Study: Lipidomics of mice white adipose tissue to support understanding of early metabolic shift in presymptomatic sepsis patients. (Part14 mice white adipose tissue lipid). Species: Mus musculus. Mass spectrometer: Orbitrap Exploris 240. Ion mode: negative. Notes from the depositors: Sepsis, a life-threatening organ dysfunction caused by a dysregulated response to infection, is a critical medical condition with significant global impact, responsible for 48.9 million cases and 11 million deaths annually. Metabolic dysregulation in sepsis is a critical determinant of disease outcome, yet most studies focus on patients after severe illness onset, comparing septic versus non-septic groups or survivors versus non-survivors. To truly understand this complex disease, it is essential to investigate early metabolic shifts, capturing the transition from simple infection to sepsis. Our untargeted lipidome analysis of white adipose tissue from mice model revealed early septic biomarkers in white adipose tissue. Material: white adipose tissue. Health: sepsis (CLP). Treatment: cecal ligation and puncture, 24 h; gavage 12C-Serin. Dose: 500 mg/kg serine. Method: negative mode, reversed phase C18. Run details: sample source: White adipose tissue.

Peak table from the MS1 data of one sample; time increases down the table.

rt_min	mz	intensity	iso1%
4.47	769.148	1.3e5	54
4.47	718.995	1.2e5	43
4.47	739.011	1.2e5	-
4.47	746.024	1.1e5	66
4.47	834.033	1.1e5	66
4.47	737.011	1.0e5	70
4.48	695.129	2.6e5	-
4.48	714.054	1.9e5	51
4.48	817.970	1.1e5	62
4.48	695.994	9.4e4	-
4.49	704.025	2.5e5	60
4.49	696.130	1.9e5	48
4.49	708.020	9.7e4	-
4.49	954.125	9.5e4	70
4.51	594.197	9.6e4	54
4.52	584.168	1.2e5	34
4.52	458.121	9.0e4	-
4.53	346.177	2.8e5	19
4.59	255.822	1.6e5	-
4.60	209.834	1.9e5	-
4.60	303.939	1.6e5	-
4.62	205.840	5.6e5	-
4.62	232.764	9.2e4	-
4.63	305.936	9.6e4	-
4.65	848.058	1.4e5	81
4.66	858.087	1.4e5	77
4.69	458.121	2.0e5	25
4.74	704.026	1.4e5	50
4.74	695.129	1.4e5	-
4.74	714.053	1.2e5	-
4.75	923.027	4.5e5	-
4.76	919.032	5.1e5	-
4.76	880.060	3.9e5	64
4.76	909.060	2.3e5	-
4.76	917.086	1.9e5	-
4.76	926.067	1.0e5	-
4.77	889.049	4.7e5	-
4.77	952.095	2.7e5	-
4.77	917.168	2.5e5	74
4.77	847.162	2.3e5	69
4.77	954.095	2.1e5	62
4.77	502.859	1.7e5	-
4.77	929.069	1.7e5	-
4.77	864.193	1.3e5	-
4.77	227.495	1.2e5	-
4.78	944.066	6.0e5	56
4.78	871.183	3.5e5	67
4.78	828.196	2.7e5	-
4.78	915.191	2.5e5	-
4.78	638.833	1.4e5	-
4.78	890.172	1.4e5	-
4.78	886.113	1.3e5	-
4.78	489.829	1.1e5	-
4.78	586.820	1.1e5	-
4.79	849.085	3.1e5	-
4.79	203.074	2.9e5	-
4.79	857.115	2.4e5	70
4.79	960.072	2.2e5	-
4.79	900.121	2.2e5	-
4.79	848.087	2.2e5	-
4.79	942.148	2.0e5	63
4.79	846.165	1.7e5	-
4.79	930.070	1.6e5	82
4.79	507.121	1.3e5	-
4.79	893.142	1.2e5	-
4.79	927.067	1.1e5	-
4.79	554.869	9.9e4	-
4.80	297.047	4.5e5	-
4.80	923.141	2.5e5	69
4.80	953.096	2.5e5	-
4.80	201.071	2.4e5	-
4.80	783.188	2.3e5	-
4.80	970.099	2.3e5	89
4.80	847.087	2.1e5	-
4.80	837.176	1.9e5	75
4.80	910.065	1.8e5	-
4.80	248.900	1.8e5	-
4.80	890.043	1.5e5	-
4.81	915.090	2.2e5	62
4.81	845.165	2.0e5	-
4.81	281.249	1.1e5	-
4.82	942.069	5.9e5	71
4.82	905.062	4.4e5	85
4.82	898.079	4.4e5	48
4.82	891.090	3.3e5	-
4.82	890.091	3.1e5	-
4.82	962.070	2.1e5	-
4.82	961.072	1.7e5	-
4.82	919.166	1.3e5	-
4.82	936.092	1.2e5	-
4.83	918.032	6.8e5	-
4.83	922.027	6.8e5	-
4.83	941.146	1.9e5	-
4.83	928.065	1.6e5	-
4.83	730.178	9.9e4	-
4.85	420.841	1.2e5	-
4.85	1028.160	1.0e5	-
4.89	704.026	1.9e5	59
4.89	695.130	1.6e5	48
4.89	714.054	1.1e5	70
